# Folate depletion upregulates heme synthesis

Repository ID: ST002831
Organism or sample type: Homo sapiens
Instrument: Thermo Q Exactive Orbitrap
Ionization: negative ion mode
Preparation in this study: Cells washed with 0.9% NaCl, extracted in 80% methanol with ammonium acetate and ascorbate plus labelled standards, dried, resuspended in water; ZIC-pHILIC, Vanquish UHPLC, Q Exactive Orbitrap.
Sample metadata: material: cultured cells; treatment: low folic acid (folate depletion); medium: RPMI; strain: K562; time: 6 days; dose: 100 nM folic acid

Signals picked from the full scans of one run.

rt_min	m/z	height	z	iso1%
8.87	493.099	1.0e5	-	-
8.87	243.027	9.6e4	-	-
8.87	134.988	9.4e4	-	-
8.87	343.040	9.0e4	-	-
8.87	538.121	8.1e4	-	-
8.89	365.053	3.1e5	-	-
8.91	147.030	6.0e5	-	-
8.91	393.030	4.6e5	1	12
8.91	199.025	4.4e5	-	-
8.91	207.002	3.4e5	-	-
8.91	330.027	2.4e5	-	-
8.91	166.054	2.3e5	-	-
8.91	166.998	2.3e5	-	-
8.91	98.001	1.7e5	-	-
8.91	380.088	1.7e5	-	-
8.91	141.019	1.5e5	-	-
8.91	111.020	1.3e5	-	-
8.91	295.042	1.3e5	-	-
8.91	362.036	1.2e5	-	-
8.91	337.058	1.2e5	-	-
8.91	438.106	9.6e4	-	-
8.91	99.020	8.7e4	-	-
8.91	329.031	8.6e4	-	-
8.91	388.052	8.2e4	-	-
8.91	141.031	7.6e4	-	-
8.93	381.085	6.3e5	-	-
8.93	374.073	8.6e4	-	-
8.95	169.014	6.0e5	-	-
8.95	233.030	4.9e5	1	13
8.95	218.030	4.3e5	-	-
8.95	379.069	2.8e5	-	-
8.95	145.014	2.5e5	-	-
8.95	299.020	2.4e5	-	-
8.95	425.111	1.9e5	1	19
8.95	333.046	1.8e5	-	-
8.95	269.014	1.8e5	-	-
8.95	317.062	1.8e5	-	-
8.95	155.046	1.8e5	-	-
8.95	193.035	1.7e5	-	-
8.95	275.088	1.4e5	-	-
8.95	336.074	1.4e5	1	28
8.95	265.056	1.2e5	-	-
8.95	321.046	1.2e5	-	-
8.95	329.015	1.1e5	-	-
8.95	331.031	1.1e5	-	-
8.95	129.092	1.1e5	-	-
8.95	343.048	1.0e5	-	-
8.95	233.154	1.0e5	-	-
8.95	175.036	9.6e4	-	-
8.95	323.063	9.6e4	-	-
8.95	264.072	9.2e4	-	-
8.95	169.025	8.8e4	-	-
8.95	206.067	8.7e4	-	-
8.95	358.078	8.1e4	-	-
8.95	364.004	8.0e4	-	-
8.97	344.043	4.1e5	1	19
8.97	351.093	3.2e5	-	-
8.97	245.041	2.1e5	-	-
8.97	347.060	1.1e5	-	-
8.98	288.036	8.0e5	1	18
8.98	262.057	4.5e5	1	12
8.98	189.040	2.7e5	-	-
8.98	401.056	1.9e5	-	-
8.98	350.077	1.9e5	-	-
8.98	316.981	1.5e5	-	-
8.98	307.085	1.3e5	-	-
8.98	373.041	1.2e5	-	-
8.98	301.057	1.2e5	-	-
8.98	101.061	1.1e5	-	-
8.98	125.024	1.1e5	-	-
8.98	155.987	9.6e4	-	-
8.98	287.041	9.4e4	-	-
9.00	503.142	6.5e5	-	-
9.00	419.067	5.3e5	-	-
9.00	242.030	3.0e5	-	-
9.02	192.051	4.1e5	-	-
9.02	395.100	3.9e5	1	14
9.02	143.035	2.9e5	-	-
9.02	227.031	2.3e5	-	-
9.02	351.110	2.0e5	-	-
9.02	418.071	1.6e5	-	-
9.02	234.062	1.5e5	-	-
9.02	394.104	1.1e5	-	-
9.02	511.128	1.1e5	-	-
9.02	335.062	1.0e5	-	-
9.02	163.061	8.9e4	-	-
9.02	220.046	7.9e4	-	-
9.04	321.083	2.8e5	-	-
9.05	343.031	7.4e5	1	13
9.05	179.056	6.7e5	-	-
9.05	101.024	6.4e5	-	-
9.05	366.109	5.6e5	-	-
9.05	161.045	5.5e5	-	-
9.05	282.061	5.1e5	1	14
9.05	171.041	3.9e5	-	-
9.05	377.063	3.9e5	-	-
9.05	263.040	3.9e5	1	9
9.05	157.014	3.9e5	-	-
9.05	317.051	3.8e5	1	10
9.05	274.057	2.8e5	-	-
